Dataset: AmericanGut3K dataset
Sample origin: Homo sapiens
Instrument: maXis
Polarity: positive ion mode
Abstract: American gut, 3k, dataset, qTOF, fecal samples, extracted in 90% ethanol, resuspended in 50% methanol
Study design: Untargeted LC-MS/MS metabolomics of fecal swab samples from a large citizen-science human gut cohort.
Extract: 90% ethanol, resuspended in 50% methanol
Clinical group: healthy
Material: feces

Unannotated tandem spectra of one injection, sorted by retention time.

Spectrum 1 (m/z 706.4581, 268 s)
706.4618=100
704.4085=12
702.8510=10
690.4298=10
689.4244=16
646.9045=9
644.0156=11
596.3516=8
572.7388=8
556.2897=8
529.2054=8
506.2762=8
327.2072=8
319.0388=9
311.0693=8
292.2218=10
284.1773=8
282.1714=10
275.1801=9
232.1265=8
223.1690=8
201.1427=8
175.1231=9
169.1041=10
144.1113=14
143.1062=96
133.0855=10
117.0904=8

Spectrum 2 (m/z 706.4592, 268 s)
706.4506=56
704.9172=8
704.7878=10
703.3890=10
703.2200=12
629.4200=8
627.4385=8
622.0513=9
607.3753=10
554.8403=9
531.2791=8
528.2078=7
491.3573=7
461.2717=7
365.2541=7
289.1665=11
277.1195=7
265.1621=7
249.1260=8
232.1273=8
220.0891=8
187.1524=7
183.1381=7
177.1165=13
168.1048=11
147.0454=7
143.1057=100
133.0859=29

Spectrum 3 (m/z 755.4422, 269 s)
755.4418=100
753.4877=5
753.2633=7
752.4967=5
640.7870=4
639.3521=11
564.8644=5
543.1173=6
525.9509=4
429.1271=9
382.7136=4
380.1730=4
369.1340=4
365.1690=5
339.1929=5
327.1046=4
323.1017=4
313.1494=5
313.0535=4
303.1730=5
271.1111=5
199.1308=5
199.0973=4
144.0800=5
143.1059=5
133.0891=5
113.0633=4
89.0578=4

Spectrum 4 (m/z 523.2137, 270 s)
523.2206=100
521.3969=15
521.2513=13
520.3247=17
503.3067=24
471.1997=10
464.0867=10
463.1928=11
385.1834=19
371.2172=12
357.2237=11
260.0752=10
246.1232=11
226.1559=10
225.1493=14
187.1494=11
183.0738=15
177.1087=10
166.0967=13
159.1079=12
148.0620=12
146.0948=21
133.0835=22
121.1000=10
115.0405=10
89.0596=10
87.0413=11
81.0519=13

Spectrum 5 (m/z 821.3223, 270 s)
821.3169=100
819.4611=10
819.4157=10
817.9420=10
817.3715=10
812.7283=11
804.1270=11
801.3782=10
767.2745=13
661.8865=10
642.2628=10
480.2258=10
464.1236=10
461.2733=10
431.1299=11
425.2513=10
341.0634=12
301.1705=10
243.1210=13
213.1449=11
185.1314=15
183.1083=10
181.0837=11
159.1102=10
134.0917=10
133.0871=11
131.0881=11
89.0597=20

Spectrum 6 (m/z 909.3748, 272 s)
909.3716=100
907.4524=15
907.3474=13
818.7673=10
791.3003=12
767.3655=10
695.9481=11
686.8253=11
584.2464=10
579.9239=11
579.2469=9
541.2606=10
541.2158=9
516.6160=11
498.6779=19
484.9550=11
429.1124=9
411.1227=14
383.0236=10
351.1339=10
271.0280=10
227.1764=9
179.0760=10
173.1439=17
139.0773=10
118.0780=10
97.0268=9
89.0555=10

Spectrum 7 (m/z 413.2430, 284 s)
411.3358=25
411.2457=35
411.1964=100
398.3386=56
285.1381=23
273.2205=60
271.0797=21
270.0132=27
269.1691=23
255.2200=31
244.1478=23
243.0115=30
233.1964=22
233.1432=22
213.0260=22
199.1403=21
194.9096=19
183.0836=24
177.1043=28
175.1088=18
161.1276=35
159.1162=40
159.0291=18
150.9821=18
133.1021=22
108.0745=27
95.0904=19
81.0326=22

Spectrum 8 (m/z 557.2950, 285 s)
557.2932=100
555.3692=8
555.2450=15
555.0270=7
554.3911=7
541.3879=10
510.2189=7
422.1970=7
415.2750=8
342.2710=6
317.1720=7
315.1604=13
291.2310=9
264.1752=8
247.1048=7
233.1747=11
232.1347=11
176.1506=8
175.1350=26
172.0943=9
143.1048=9
142.0974=9
134.0850=8
133.0840=19
131.0719=11
117.0865=15
85.0612=8
81.0664=6

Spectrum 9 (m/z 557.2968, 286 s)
557.2961=100
555.3882=5
555.3048=11
555.2385=8
542.4024=10
541.3936=14
525.2668=5
523.3347=5
513.0724=5
479.2519=5
475.7962=6
399.2263=5
341.0883=5
313.2376=5
313.0995=5
269.1519=6
261.1543=6
243.1604=5
243.1263=5
242.1370=5
229.1753=5
177.1109=5
176.1340=6
175.1324=14
166.0896=6
122.1352=6
117.0911=13
115.0723=5

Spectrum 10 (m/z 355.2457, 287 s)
355.2461=100
353.2818=4
353.2267=6
353.1557=4
352.0673=8
338.2304=6
337.1812=5
333.1616=7
319.2284=8
302.1378=7
296.1445=5
280.0073=5
237.1467=5
213.0748=9
212.1581=6
197.0951=5
191.0434=5
185.0286=7
144.0980=6
121.0991=8
120.0855=4
118.0870=5
107.0485=6
98.9719=7

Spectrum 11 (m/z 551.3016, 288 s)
551.3051=100
549.3631=4
549.2923=7
549.2357=6
548.3464=12
526.1898=4
516.3883=4
471.3480=10
454.3400=7
435.1937=4
431.2595=4
395.2229=5
389.3254=4
373.7127=4
341.2282=4
331.6779=4
317.2137=6
291.1933=6
267.1589=5
216.1335=4
189.1638=12
177.1645=4
173.1310=4
172.1107=4
171.1171=4
135.1137=6
117.0172=4
91.0547=5

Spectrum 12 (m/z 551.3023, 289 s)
551.3029=100
549.3165=10
549.2265=12
548.3463=13
548.2814=6
485.2022=5
453.3395=8
432.2109=5
414.6828=5
317.2084=12
315.1974=7
272.1676=5
253.1912=5
243.1586=6
215.1360=5
199.1431=8
191.1789=8
189.1651=6
175.1495=6
135.1165=14
133.0833=8
129.0577=5
125.0939=8
121.1001=6
120.0847=11
117.0682=8
89.0591=7
83.0483=5

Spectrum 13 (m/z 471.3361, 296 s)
471.3349=4
469.2070=2
454.3080=6
453.3061=18
177.1129=2
172.1412=10
171.1377=100
133.0855=4
89.0589=3

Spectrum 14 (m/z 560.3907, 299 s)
560.3928=2
558.3856=40
542.3607=5
541.3589=20
177.1117=2
172.1414=13
171.1377=100
133.0857=6
89.0594=5

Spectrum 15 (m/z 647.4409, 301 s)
647.4390=20
630.4158=4
629.4124=12
177.1126=3
172.1411=10
171.1378=100
133.0852=7
89.0592=6

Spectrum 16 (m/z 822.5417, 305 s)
822.5470=63
807.5273=2
806.5273=2
805.5250=4
303.2190=3
215.1742=3
177.1106=2
173.1386=2
172.1425=11
171.1371=100
135.1138=3
133.0850=14
127.1133=2
89.0591=10
87.0443=2

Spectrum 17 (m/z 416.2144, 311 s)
281.1353=4
136.0847=2
135.0796=16
120.0880=12
119.0853=100
107.0857=2
91.0538=3

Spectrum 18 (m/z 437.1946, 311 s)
437.1928=100
434.1229=5
432.1555=5
430.1429=9
416.1982=4
412.1284=8
408.1245=5
407.1138=5
405.1867=5
405.1542=4
396.1762=5
389.0652=5
357.1371=4
355.1246=4
328.2738=4
311.2865=4
307.2200=4
295.0224=3
277.0058=6
271.2253=4
268.2218=4
240.1436=4
203.1813=16
202.2179=5
191.1768=6
189.1604=4
135.1122=4
127.0418=4

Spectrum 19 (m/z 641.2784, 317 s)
641.2812=100
639.3977=4
639.2974=28
638.3627=3
638.2894=6
581.2564=24
579.2841=4
522.2299=8
521.2338=6
519.2633=4
461.2078=4
402.1967=5
401.2320=5
341.2218=4
330.2162=4
325.1815=4
323.2566=5
259.1677=6
257.1947=4
200.1518=8
199.1470=11
145.1048=3
144.0871=5
130.0752=4
119.0876=7
119.0352=4
117.0711=6
87.0420=4

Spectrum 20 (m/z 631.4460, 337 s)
631.4462=17
614.4201=5
613.4154=16
200.1725=12
199.1691=100
177.1118=2
133.0855=6
89.0597=5

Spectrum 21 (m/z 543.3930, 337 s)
543.3926=8
526.3672=4
525.3636=19
200.1728=12
199.1692=100
177.1121=3
133.0848=4
89.0594=4

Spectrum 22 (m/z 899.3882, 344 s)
899.3963=100
897.4131=60
897.3491=8
895.4601=10
895.4006=9
894.5034=7
884.6023=7
841.3797=9
840.3807=9
839.3702=32
837.3906=7
779.3416=23
600.2887=8
600.1609=8
599.2859=7
597.2935=10
479.2710=10
458.2534=7
398.2437=11
397.2454=9
337.2165=8
227.1954=7
203.1464=9
185.1288=10
169.1016=7
157.0950=8
145.1038=8
79.0559=7

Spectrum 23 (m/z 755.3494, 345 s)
755.3550=100
753.3672=87
696.3165=15
695.3206=31
694.3442=11
693.3358=18
636.3140=6
635.2999=22
633.3297=9
585.3074=6
575.2774=6
574.3077=10
515.2524=7
513.2866=9
455.2390=8
453.2536=8
395.2264=5
285.8524=6
263.1441=6
253.1891=13
237.1609=6
221.1376=8
185.1319=7
169.0994=8
133.0836=10
129.0675=9
117.0681=5
89.0608=7

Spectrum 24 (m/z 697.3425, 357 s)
697.3447=100
695.3571=65
694.4524=27
693.4404=19
638.3192=15
637.3274=29
636.3434=8
635.3419=19
635.3018=7
605.4196=8
578.3448=7
577.2960=20
576.3353=9
575.3243=9
518.2988=7
517.2840=19
516.2986=8
515.2939=13
457.2477=12
456.2825=10
455.2794=13
398.2399=6
395.6782=7
145.1058=8
133.1012=12
133.0830=12
131.0685=7
119.0834=7

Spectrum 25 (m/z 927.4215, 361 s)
927.4182=100
925.4389=80
923.5421=14
868.4042=10
867.4000=22
866.4213=14
865.4139=16
847.6050=6
826.5670=11
807.3843=9
806.3986=6
748.3608=9
747.3406=6
745.3815=9
687.3539=11
685.3392=6
628.3229=10
627.3248=7
586.3057=6
565.3055=7
507.2875=7
211.1484=7
208.1246=6
195.1094=8
183.1119=8
170.1040=6
161.1300=10
145.1019=10

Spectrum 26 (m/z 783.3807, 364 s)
783.3763=83
781.4006=100
780.5303=11
780.3755=8
779.5076=7
779.3992=11
724.3678=11
723.3535=22
722.3844=7
721.3804=20
664.3334=9
663.3256=10
662.3599=6
661.3725=7
603.3074=10
544.3279=6
543.2897=6
541.3198=8
483.2754=15
451.2242=5
199.1615=5
177.1094=7
171.1387=9
171.1139=6
139.1127=5
133.0864=20
89.0583=6
87.0426=6

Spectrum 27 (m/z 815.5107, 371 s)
813.5146=36
813.0118=38
812.5495=2
812.4849=3
811.5416=6
804.9922=2
496.2614=2
451.2340=3
407.2086=4
359.2797=3
335.2592=2
309.1911=2
291.2306=9
265.1630=4
247.2043=8
243.1533=3
228.2050=11
227.2001=100
221.1395=7
177.1117=15
144.0785=2
133.0857=27
131.0701=3
121.0633=3
117.0917=2
89.0593=18
87.0437=4
85.1021=2

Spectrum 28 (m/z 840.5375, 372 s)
840.5382=100
839.0150=2
838.5048=6
838.0034=9
837.5806=2
837.5022=10
836.5834=3
639.3594=2
291.2326=1
228.2036=2
227.2006=4
177.1104=2
133.0849=2
89.0598=2

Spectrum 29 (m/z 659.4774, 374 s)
659.4772=16
642.4503=3
641.4480=11
228.2039=16
227.2004=100
177.1116=3
133.0853=7
89.0595=6

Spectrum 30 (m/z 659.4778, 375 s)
659.4780=13
642.4510=3
641.4474=9
463.2525=2
228.2038=15
227.2003=100
177.1118=3
133.0856=7
89.0596=6
